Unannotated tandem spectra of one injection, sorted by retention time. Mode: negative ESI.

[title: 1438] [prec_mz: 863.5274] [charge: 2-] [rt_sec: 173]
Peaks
301.708 : 68
319.553 : 33
435.017 : 100
541.736 : 32
580.052 : 40
629.043 : 43
650.044 : 37
701.185 : 38
793.285 : 36
1548.190 : 33

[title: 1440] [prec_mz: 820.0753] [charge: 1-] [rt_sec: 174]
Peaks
65.918 : 11
79.949 : 11
100.034 : 12
569.314 : 12
572.398 : 12
721.839 : 14
820.072 : 100

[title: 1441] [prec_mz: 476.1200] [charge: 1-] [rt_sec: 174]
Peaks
125.872 : 53
126.880 : 25
141.867 : 16
155.882 : 6
157.862 : 16
160.842 : 5
162.838 : 6
168.891 : 8
279.234 : 17
403.090 : 100
476.117 : 7

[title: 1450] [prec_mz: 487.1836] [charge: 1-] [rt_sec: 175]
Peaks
60.920 : 13
73.040 : 73
85.040 : 8
86.911 : 4
173.058 : 5
259.107 : 100
315.796 : 5
487.185 : 58

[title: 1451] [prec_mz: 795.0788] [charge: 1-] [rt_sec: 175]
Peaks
58.063 : 22
67.069 : 23
101.860 : 19
178.007 : 23
216.870 : 80
216.896 : 100
308.322 : 21
509.546 : 23
599.833 : 21
795.084 : 70

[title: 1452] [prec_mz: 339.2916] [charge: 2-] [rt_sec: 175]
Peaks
183.012 : 100
184.019 : 22
198.035 : 8
216.889 : 11
339.289 : 72

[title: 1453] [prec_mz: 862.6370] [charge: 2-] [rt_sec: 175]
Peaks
60.915 : 49
60.918 : 93
62.554 : 41
68.451 : 47
84.902 : 40
127.224 : 49
128.663 : 38
205.066 : 48
213.015 : 100
249.942 : 49
479.094 : 45
702.372 : 62

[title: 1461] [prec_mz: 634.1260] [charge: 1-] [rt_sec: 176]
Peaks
129.113 : 5
160.842 : 100
219.008 : 17
219.034 : 10
301.697 : 8
402.770 : 5
473.284 : 44
599.160 : 7
634.127 : 94

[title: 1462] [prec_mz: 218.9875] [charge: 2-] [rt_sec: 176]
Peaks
60.567 : 9
127.869 : 14
128.870 : 15
129.867 : 34
154.992 : 9
160.842 : 43
161.856 : 11
166.866 : 9
170.987 : 12
174.990 : 40
175.038 : 12
178.993 : 17
184.876 : 13
190.992 : 14
198.982 : 16
199.000 : 23
201.835 : 39
201.879 : 18
202.887 : 16
218.986 : 100

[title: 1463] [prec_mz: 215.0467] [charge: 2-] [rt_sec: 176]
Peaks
122.893 : 4
125.872 : 100
126.880 : 9
157.863 : 29
166.993 : 7
194.988 : 9

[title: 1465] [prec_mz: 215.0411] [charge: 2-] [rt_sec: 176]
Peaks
122.894 : 4
125.872 : 100
126.881 : 8
157.863 : 30
166.992 : 6
194.988 : 10
219.108 : 5

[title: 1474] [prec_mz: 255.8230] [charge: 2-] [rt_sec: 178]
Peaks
219.846 : 100

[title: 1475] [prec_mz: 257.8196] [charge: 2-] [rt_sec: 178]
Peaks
219.846 : 45
221.843 : 100

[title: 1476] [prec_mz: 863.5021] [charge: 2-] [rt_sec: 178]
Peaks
60.917 : 100
60.920 : 59
62.443 : 51
68.159 : 46
80.355 : 47
80.720 : 45
97.801 : 42
111.098 : 39
146.025 : 44
213.014 : 98
272.383 : 47
284.313 : 41
592.553 : 48
702.460 : 66

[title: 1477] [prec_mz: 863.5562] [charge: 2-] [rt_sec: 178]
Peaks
60.916 : 100
94.002 : 33
118.049 : 34
141.992 : 35
146.211 : 32
152.717 : 39
213.015 : 63
288.967 : 30
296.841 : 34
313.532 : 30
386.023 : 33
702.474 : 55

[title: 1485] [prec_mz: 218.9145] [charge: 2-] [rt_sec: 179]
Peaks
60.736 : 29
65.460 : 14
127.870 : 18
128.870 : 22
129.867 : 61
132.989 : 14
154.992 : 22
160.842 : 57
170.987 : 31
172.882 : 14
174.990 : 100
175.036 : 18
178.993 : 41
184.877 : 23
190.992 : 29
198.982 : 38
199.000 : 35
201.834 : 40
201.878 : 20
202.887 : 38
215.966 : 19
215.991 : 100

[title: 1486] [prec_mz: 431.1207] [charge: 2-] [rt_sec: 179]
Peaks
60.739 : 6
85.837 : 4
143.050 : 5
162.839 : 5
173.058 : 42
187.097 : 5
199.037 : 66
214.645 : 6
215.953 : 43
231.012 : 8
231.075 : 100
370.992 : 6
390.990 : 9
411.004 : 16
431.121 : 11

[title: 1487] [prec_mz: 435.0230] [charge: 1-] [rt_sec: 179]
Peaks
60.925 : 2
129.064 : 1
323.196 : 1
327.005 : 2
347.011 : 2
395.007 : 1
415.019 : 3
435.023 : 100

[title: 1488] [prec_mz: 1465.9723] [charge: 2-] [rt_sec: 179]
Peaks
148.297 : 27
189.298 : 28
218.042 : 77
218.068 : 100

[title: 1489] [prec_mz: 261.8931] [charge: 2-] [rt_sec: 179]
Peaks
60.601 : 5
160.842 : 15
202.887 : 7
210.892 : 7
218.037 : 18
219.845 : 100
220.853 : 8
223.840 : 58
224.907 : 5
225.837 : 8
228.903 : 17
242.919 : 19
246.869 : 36
261.893 : 50
279.856 : 16

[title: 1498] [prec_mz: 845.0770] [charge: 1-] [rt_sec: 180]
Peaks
145.970 : 16
215.768 : 100
215.795 : 73
270.043 : 16
582.436 : 19
601.818 : 18
845.079 : 56

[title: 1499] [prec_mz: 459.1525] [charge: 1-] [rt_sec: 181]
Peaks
160.842 : 9
217.240 : 10
217.265 : 5
245.091 : 100
459.152 : 28

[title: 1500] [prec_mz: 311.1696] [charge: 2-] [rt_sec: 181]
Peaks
55.812 : 1
59.976 : 1
60.620 : 2
60.623 : 2
62.517 : 1
81.239 : 1
96.841 : 2
103.771 : 1
122.509 : 1
159.875 : 1
175.949 : 2
183.012 : 9
217.602 : 5
217.628 : 3
250.992 : 1
271.000 : 3
290.984 : 8
311.169 : 100

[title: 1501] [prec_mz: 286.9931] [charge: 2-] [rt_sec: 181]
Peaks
60.619 : 5
67.412 : 2
81.247 : 2
85.719 : 2
89.618 : 2
131.628 : 2
175.909 : 2
210.998 : 3
216.319 : 2
216.989 : 3
217.589 : 4
217.615 : 10
226.687 : 2
226.992 : 4
236.997 : 4
238.368 : 2
246.999 : 6
266.984 : 21
286.992 : 100
301.705 : 3

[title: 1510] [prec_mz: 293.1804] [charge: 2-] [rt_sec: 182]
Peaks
96.959 : 52
219.005 : 3
252.990 : 3
272.996 : 3
293.180 : 100

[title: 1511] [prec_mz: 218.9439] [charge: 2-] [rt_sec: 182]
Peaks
60.925 : 31
127.870 : 35
128.870 : 35
129.866 : 96
132.990 : 18
135.024 : 24
160.841 : 99
161.857 : 23
170.987 : 49
174.990 : 100
175.037 : 32
178.993 : 38
184.876 : 40
190.992 : 26
198.981 : 44
199.000 : 67
201.835 : 78
201.880 : 25
202.886 : 35

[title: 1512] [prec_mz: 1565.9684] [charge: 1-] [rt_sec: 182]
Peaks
150.238 : 21
219.124 : 100
237.137 : 21
269.501 : 22
722.332 : 24

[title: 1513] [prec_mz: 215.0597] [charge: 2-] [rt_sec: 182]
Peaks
122.893 : 6
125.872 : 100
126.880 : 6
157.863 : 28
166.992 : 6
170.871 : 4
182.859 : 5
194.987 : 11
219.115 : 5

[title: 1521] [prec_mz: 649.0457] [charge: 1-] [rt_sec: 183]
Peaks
56.075 : 1
87.861 : 1
110.978 : 1
127.870 : 2
161.981 : 1
213.015 : 2
215.187 : 20
327.008 : 2
367.019 : 3
387.028 : 2
435.023 : 19
580.045 : 3
629.035 : 4
649.047 : 100

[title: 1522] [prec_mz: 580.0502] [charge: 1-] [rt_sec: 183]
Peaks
57.897 : 1
60.921 : 2
160.841 : 1
169.825 : 1
200.075 : 1
320.681 : 1
367.036 : 9
491.045 : 2
559.035 : 2
560.044 : 2
580.050 : 100

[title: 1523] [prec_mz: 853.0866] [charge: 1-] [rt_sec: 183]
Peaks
60.905 : 27
71.954 : 9
79.086 : 9
193.079 : 11
213.014 : 23
215.100 : 100
215.126 : 64
301.703 : 27
329.697 : 10
432.362 : 11
511.701 : 11
853.086 : 72

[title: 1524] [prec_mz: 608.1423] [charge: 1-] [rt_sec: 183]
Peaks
125.872 : 100
126.880 : 5
155.882 : 10
157.863 : 26
196.886 : 20
209.894 : 13
210.939 : 23
215.209 : 25
215.234 : 6

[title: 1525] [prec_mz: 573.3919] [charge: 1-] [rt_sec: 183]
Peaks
58.036 : 6
124.061 : 6
160.842 : 12
215.196 : 57
215.222 : 24
242.038 : 6
288.293 : 100
513.370 : 9

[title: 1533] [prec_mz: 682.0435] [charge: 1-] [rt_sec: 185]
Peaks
78.958 : 19
143.011 : 21
213.014 : 39
229.010 : 5
239.012 : 7
407.031 : 6
453.034 : 100
650.054 : 11
656.756 : 5
682.044 : 47

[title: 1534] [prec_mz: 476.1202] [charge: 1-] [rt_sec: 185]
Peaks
60.921 : 10
125.872 : 44
126.880 : 26
141.867 : 11
155.883 : 6
157.862 : 13
160.842 : 4
168.891 : 6
403.091 : 100

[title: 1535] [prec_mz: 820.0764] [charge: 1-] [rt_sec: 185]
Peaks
60.917 : 21
60.921 : 16
60.925 : 15
120.111 : 13
330.960 : 13
820.074 : 100

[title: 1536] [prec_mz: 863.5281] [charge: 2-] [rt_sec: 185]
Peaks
122.473 : 35
153.203 : 34
301.657 : 50
338.108 : 32
342.234 : 32
435.021 : 100
486.334 : 32
650.051 : 54
702.105 : 45
818.792 : 30
1002.707 : 38
1510.464 : 39

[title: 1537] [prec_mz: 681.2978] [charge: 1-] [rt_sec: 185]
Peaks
60.917 : 21
64.095 : 8
78.958 : 56
143.011 : 28
213.014 : 59
229.009 : 13
285.124 : 9
452.038 : 56
453.033 : 100
520.245 : 10
653.298 : 13
681.296 : 30

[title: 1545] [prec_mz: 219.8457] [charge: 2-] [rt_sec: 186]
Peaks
129.867 : 2
160.842 : 3
161.857 : 1
184.876 : 1
201.834 : 1
201.880 : 1
202.887 : 2
219.845 : 100

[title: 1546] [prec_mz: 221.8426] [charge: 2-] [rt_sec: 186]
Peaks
162.839 : 4
176.837 : 1
184.876 : 1
186.873 : 1
202.887 : 1
203.832 : 3
203.876 : 1
204.884 : 1
218.924 : 1
221.843 : 100

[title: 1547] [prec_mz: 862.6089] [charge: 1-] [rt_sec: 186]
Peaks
78.061 : 28
154.138 : 30
213.015 : 100
226.068 : 31
301.704 : 61
536.746 : 29
610.038 : 29
653.271 : 29

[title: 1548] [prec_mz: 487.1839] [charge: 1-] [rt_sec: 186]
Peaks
60.919 : 12
73.040 : 73
85.040 : 9
140.048 : 5
173.057 : 11
257.038 : 5
259.107 : 100
322.997 : 5
487.185 : 73

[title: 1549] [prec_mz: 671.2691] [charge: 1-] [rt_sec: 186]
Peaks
56.941 : 41
58.008 : 44
60.916 : 100
68.007 : 44
187.911 : 47
218.180 : 46
363.208 : 51
370.213 : 45
623.086 : 54

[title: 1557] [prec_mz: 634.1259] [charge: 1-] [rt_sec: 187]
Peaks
60.919 : 2
60.922 : 3
160.842 : 49
473.284 : 36
599.161 : 8
634.126 : 100

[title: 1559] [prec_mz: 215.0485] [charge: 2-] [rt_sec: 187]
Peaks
125.872 : 100
126.880 : 7
157.863 : 30
166.993 : 7
170.870 : 4
182.861 : 6
194.988 : 13
219.112 : 4

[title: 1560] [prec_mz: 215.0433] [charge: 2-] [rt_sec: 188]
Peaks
122.893 : 4
125.872 : 100
126.881 : 7
157.863 : 28
166.993 : 7
182.859 : 5
194.987 : 11
219.108 : 4

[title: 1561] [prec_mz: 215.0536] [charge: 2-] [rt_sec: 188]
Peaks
122.893 : 5
125.872 : 100
126.880 : 7
157.863 : 26
166.992 : 8
170.870 : 4
182.860 : 7
194.988 : 13
219.099 : 5

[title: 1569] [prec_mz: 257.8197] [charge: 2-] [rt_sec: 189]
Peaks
215.458 : 5
219.846 : 47
221.843 : 100

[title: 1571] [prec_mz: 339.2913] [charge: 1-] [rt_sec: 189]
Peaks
59.055 : 1
183.012 : 7
184.020 : 2
208.187 : 1
216.879 : 7
250.995 : 1
278.986 : 2
290.987 : 2
298.995 : 2
301.706 : 1
318.979 : 4
336.395 : 1
339.291 : 100

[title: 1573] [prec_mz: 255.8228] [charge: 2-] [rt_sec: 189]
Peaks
219.846 : 100

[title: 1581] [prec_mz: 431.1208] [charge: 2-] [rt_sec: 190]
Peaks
57.008 : 6
60.739 : 7
64.719 : 5
143.050 : 4
162.839 : 5
171.056 : 5
173.058 : 44
187.097 : 6
199.038 : 61
211.069 : 7
215.950 : 36
231.010 : 5
231.075 : 100
370.994 : 5
390.990 : 12
411.005 : 18
431.115 : 19

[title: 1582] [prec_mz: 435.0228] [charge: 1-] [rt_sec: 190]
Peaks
162.839 : 1
327.006 : 2
347.012 : 2
374.988 : 1
395.006 : 1
415.023 : 3
435.023 : 100

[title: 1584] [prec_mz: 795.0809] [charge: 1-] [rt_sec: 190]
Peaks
60.820 : 16
123.455 : 7
169.645 : 7
215.404 : 100
400.852 : 7
692.342 : 7
795.077 : 29

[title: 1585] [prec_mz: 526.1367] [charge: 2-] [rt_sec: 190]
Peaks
60.818 : 11
62.453 : 7
67.242 : 7
77.476 : 7
100.004 : 7
125.873 : 71
126.880 : 48
141.868 : 16
155.885 : 8
157.862 : 22
168.891 : 14
172.665 : 8
206.186 : 8
214.815 : 7
215.391 : 92
242.703 : 8
299.434 : 7
318.060 : 9
339.383 : 7
453.106 : 100

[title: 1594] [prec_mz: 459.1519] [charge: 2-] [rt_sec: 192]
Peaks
60.779 : 5
160.842 : 5
215.647 : 25
245.091 : 100
459.151 : 27

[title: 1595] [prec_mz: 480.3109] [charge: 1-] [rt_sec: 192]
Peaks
78.958 : 7
217.119 : 16
224.069 : 7
255.233 : 100
440.996 : 6
480.314 : 4

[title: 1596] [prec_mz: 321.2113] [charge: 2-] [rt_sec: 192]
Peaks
60.921 : 3
96.959 : 46
146.960 : 2
162.839 : 2
252.988 : 3
254.987 : 4
280.985 : 5
300.986 : 7
321.211 : 100

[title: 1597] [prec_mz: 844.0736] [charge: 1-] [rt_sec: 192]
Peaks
60.915 : 81
60.919 : 100
89.067 : 52
146.041 : 47
701.905 : 98
753.135 : 54

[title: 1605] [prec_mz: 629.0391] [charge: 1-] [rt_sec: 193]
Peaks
219.019 : 10
221.215 : 2
347.012 : 2
385.235 : 2
488.997 : 2
629.040 : 100

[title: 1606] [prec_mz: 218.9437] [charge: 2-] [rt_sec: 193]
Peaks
61.987 : 14
127.869 : 26
128.870 : 14
129.867 : 59
160.841 : 74
161.856 : 16
170.987 : 45
174.990 : 100
175.037 : 16
178.993 : 42
184.877 : 19
190.992 : 21
198.982 : 50
199.000 : 55
199.018 : 15
201.835 : 65
201.880 : 17
202.886 : 29

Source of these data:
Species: Danio rerio
Instrument: Thermo Q Exactive HF-X Orbitrap
This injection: genotype: tango2 mutant; time: 4 weeks; material: muscle; method: reversed phase C18, positive/negative switching, lipidomics; chromatography: Reversed phase; ACQUITY UPLC BEH C18 (100 x 2.1mm,1.7um)
Title: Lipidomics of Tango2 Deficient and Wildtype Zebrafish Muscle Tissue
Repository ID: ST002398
